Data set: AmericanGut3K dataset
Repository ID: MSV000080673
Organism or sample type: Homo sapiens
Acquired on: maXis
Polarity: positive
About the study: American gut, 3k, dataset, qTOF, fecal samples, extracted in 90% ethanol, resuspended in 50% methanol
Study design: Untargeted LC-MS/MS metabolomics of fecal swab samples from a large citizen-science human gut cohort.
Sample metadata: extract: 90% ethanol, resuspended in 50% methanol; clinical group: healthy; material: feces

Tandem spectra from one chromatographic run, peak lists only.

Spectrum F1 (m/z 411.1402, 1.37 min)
120.0801;0.06
122.0595;0.09
135.1201;0.05
155.0830;0.07
200.0657;0.07
216.1397;0.08
230.1084;0.08
278.0641;0.06
281.0473;0.09
289.0101;0.06
291.2381;0.06
296.0950;0.07
323.1036;0.09
329.2080;0.05
340.0494;0.07
369.0143;0.09
393.1128;0.13
411.1375;1.00

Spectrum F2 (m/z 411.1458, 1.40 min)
111.0314;0.07
138.0538;0.07
161.0916;0.07
189.1074;0.11
202.1038;0.05
230.1174;0.14
244.0536;0.05
268.0785;0.06
269.0070;0.05
304.1277;0.08
321.1124;0.09
335.0178;0.08
342.2369;0.05
368.9179;0.09
393.1273;0.09
393.9991;0.05
409.2022;0.08
411.1423;1.00

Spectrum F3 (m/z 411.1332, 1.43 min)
227.8810;0.06
230.0323;0.05
251.0056;0.07
255.0930;0.07
261.7493;0.11
288.9762;0.06
291.1975;0.06
297.0275;0.07
303.0857;0.05
321.1136;0.07
324.1102;0.05
341.2623;0.07
366.1692;0.06
385.2005;0.06
389.8957;0.08
391.1015;0.06
391.2009;0.07
411.1375;1.00

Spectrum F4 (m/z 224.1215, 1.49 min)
97.1017;0.08
97.9682;0.09
119.0424;0.09
121.0283;0.22
163.0933;0.09
164.9262;0.07
165.0548;1.00
166.0576;0.14
184.9874;0.06
191.0875;0.06
198.1346;0.09
209.1030;0.09
209.1405;0.10
224.1245;0.34

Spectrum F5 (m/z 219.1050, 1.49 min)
140.9866;0.22
155.0133;0.21
164.9948;0.32
199.9460;0.22
217.1079;0.31
219.1045;1.00

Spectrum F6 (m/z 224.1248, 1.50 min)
87.0441;0.09
105.0662;0.13
117.9818;0.12
121.0278;0.20
148.8071;0.07
159.9658;0.16
161.9675;0.10
163.0975;0.27
165.0544;1.00
166.0574;0.16
176.9791;0.12
178.1307;0.08
195.1150;0.07
205.0494;0.08
206.0868;0.15
208.0934;0.12
209.1060;0.12
224.1270;0.93

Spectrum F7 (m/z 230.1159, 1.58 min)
109.1034;0.21
122.0617;0.21
136.0721;0.27
145.0836;0.26
147.1084;0.17
165.1306;0.22
168.0638;0.12
183.0102;0.18
185.0131;0.31
199.0541;0.23
211.1355;0.22
212.0953;0.18
215.0940;0.55
221.0206;0.12
230.1177;1.00

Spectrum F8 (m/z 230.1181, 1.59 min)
83.0218;0.29
84.0802;0.40
127.0061;0.36
128.1294;0.29
141.0667;0.26
143.0710;0.31
147.1092;0.42
152.9631;0.31
172.0737;0.30
185.0833;0.35
187.0442;0.36
200.0795;0.32
205.9651;0.39
211.0337;0.32
211.9375;0.52
214.0816;0.30
215.0909;0.23
230.1172;1.00

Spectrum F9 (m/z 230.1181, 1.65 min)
119.9381;0.07
121.0667;0.08
124.0726;0.08
131.0663;0.08
142.1187;0.07
145.0597;0.07
159.9702;0.11
161.9612;0.09
169.0420;0.07
188.9603;0.08
190.9718;0.07
200.0702;0.26
200.9168;0.07
203.0235;0.08
211.1021;0.07
211.1301;0.07
215.0904;0.08
230.1166;1.00

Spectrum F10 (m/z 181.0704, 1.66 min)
78.0643;0.13
138.0641;0.28
139.0720;0.07
151.0846;0.06
153.0140;0.06
153.0645;0.06
155.0799;0.08
157.0262;0.05
163.0628;0.09
181.0697;1.00

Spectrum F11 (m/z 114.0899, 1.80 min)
100.9407;0.11
108.9581;0.05
114.0898;1.00

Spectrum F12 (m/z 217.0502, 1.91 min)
77.0366;0.23
121.0647;0.18
136.9329;0.27
140.0747;0.27
147.0617;0.28
152.0406;0.28
154.9309;0.21
158.0568;0.36
167.0426;0.25
170.1551;1.00
173.0804;0.34
189.0054;0.25
191.0790;0.29
202.0441;0.20
202.9178;0.35
215.0803;0.19
